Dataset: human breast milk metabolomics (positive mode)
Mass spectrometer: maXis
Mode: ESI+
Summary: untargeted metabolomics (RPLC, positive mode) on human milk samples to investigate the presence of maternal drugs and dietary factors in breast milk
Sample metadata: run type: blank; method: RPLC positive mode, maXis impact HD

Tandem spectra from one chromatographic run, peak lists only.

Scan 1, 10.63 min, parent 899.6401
(203.131 100)
(319.216 85)
(87.047 71)
(226.956 59)
(145.089 49)
(591.375 46)
(261.173 42)
(341.197 41)
(765.501 36)
(99.081 35)

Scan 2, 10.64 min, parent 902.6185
(902.617 100)
(87.046 54)
(203.133 51)
(233.182 42)
(649.425 23)
(765.524 23)
(708.467 23)
(175.135 22)
(359.212 22)
(261.184 20)

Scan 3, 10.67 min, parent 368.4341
(368.434 100)
(366.109 17)
(111.086 10)
(125.020 9)
(366.327 9)
(363.978 9)
(104.994 8)
(327.246 8)
(231.062 8)
(230.994 8)

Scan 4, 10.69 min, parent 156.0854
(156.085 100)
(128.065 12)
(81.060 8)
(130.069 8)
(129.076 7)
(104.052 7)
(105.057 6)
(103.053 6)
(145.069 5)
(154.065 5)

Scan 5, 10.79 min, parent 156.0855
(156.085 100)
(129.075 18)
(115.060 15)
(145.069 11)
(103.055 10)
(128.065 10)
(130.074 9)
(121.088 8)
(131.068 8)
(104.050 7)

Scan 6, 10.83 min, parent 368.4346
(368.434 100)
(327.236 16)
(121.062 11)
(162.999 9)
(90.979 8)
(179.144 8)
(282.252 8)
(268.217 7)
(325.344 7)
(328.246 7)

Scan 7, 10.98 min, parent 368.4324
(368.434 100)
(163.002 17)
(366.126 13)
(356.218 11)
(85.115 11)
(338.185 10)
(182.093 10)
(87.046 9)
(161.056 9)
(121.108 9)

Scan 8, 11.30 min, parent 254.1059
(87.046 100)
(172.100 51)
(101.061 27)
(112.079 24)
(212.236 14)
(173.103 14)
(88.048 12)
(68.923 11)
(86.063 11)
(158.088 10)

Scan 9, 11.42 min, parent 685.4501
(685.450 100)
(609.405 2)
(553.347 2)
(226.953 2)
(683.497 2)
(531.081 1)
(671.244 1)
(501.326 1)
(309.122 1)
(107.972 1)

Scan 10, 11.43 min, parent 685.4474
(685.448 100)
(497.283 2)
(609.413 2)
(226.960 1)
(172.105 1)
(441.211 1)
(552.351 1)
(682.610 1)
(665.466 1)
(496.277 1)

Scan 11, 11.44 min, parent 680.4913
(495.275 100)
(551.338 86)
(607.400 66)
(663.466 49)
(552.340 41)
(496.281 33)
(439.210 26)
(664.467 22)
(608.404 19)
(553.347 12)

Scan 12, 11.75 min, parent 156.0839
(156.084 100)
(128.063 23)
(129.070 13)
(118.064 8)
(154.067 8)
(143.078 8)
(81.047 7)
(103.061 7)
(104.048 4)
(130.041 4)

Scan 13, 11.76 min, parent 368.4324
(368.429 100)
(139.109 15)
(231.107 14)
(207.120 12)
(217.088 12)
(221.121 12)
(353.349 12)
(85.104 11)
(90.982 11)
(186.111 11)

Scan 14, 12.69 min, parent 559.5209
(559.522 100)
(162.999 7)
(216.972 6)
(172.101 6)
(425.279 5)
(427.303 5)
(557.464 4)
(87.046 4)
(515.326 4)
(555.724 4)

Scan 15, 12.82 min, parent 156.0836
(156.082 100)
(128.063 10)
(80.049 10)
(115.059 10)
(130.078 9)
(120.083 9)
(154.066 9)
(117.052 8)
(129.069 8)
(126.054 8)

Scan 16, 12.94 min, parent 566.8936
(226.957 100)
(158.964 94)
(565.344 20)
(191.033 19)
(161.021 19)
(162.999 17)
(294.944 17)
(282.281 14)
(227.969 13)
(365.112 13)

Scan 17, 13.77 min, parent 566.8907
(226.952 100)
(158.965 48)
(312.325 15)
(343.224 15)
(298.978 14)
(162.998 13)
(345.199 12)
(87.046 11)
(564.374 11)
(231.094 11)

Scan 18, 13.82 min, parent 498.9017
(365.106 100)
(158.964 43)
(226.952 27)
(90.978 22)
(162.997 15)
(161.020 14)
(267.047 12)
(297.111 11)
(429.291 10)
(231.087 10)

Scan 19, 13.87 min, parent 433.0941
(365.107 100)
(366.110 25)
(158.966 19)
(177.015 10)
(90.977 8)
(367.112 5)
(226.952 4)
(185.048 4)
(431.269 4)
(267.049 4)

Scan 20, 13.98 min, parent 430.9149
(365.105 100)
(158.966 95)
(90.977 90)
(226.954 49)
(429.322 34)
(366.107 33)
(429.287 31)
(161.017 21)
(213.012 20)
(159.967 17)

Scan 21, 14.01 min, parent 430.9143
(365.107 100)
(158.964 25)
(226.951 19)
(177.015 19)
(107.968 19)
(429.307 16)
(366.104 16)
(90.977 16)
(343.223 15)
(102.077 13)

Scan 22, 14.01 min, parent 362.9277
(107.969 100)
(265.155 99)
(226.951 95)
(90.977 54)
(305.082 54)
(236.122 53)
(140.991 50)
(259.801 50)
(276.868 47)
(206.128 47)
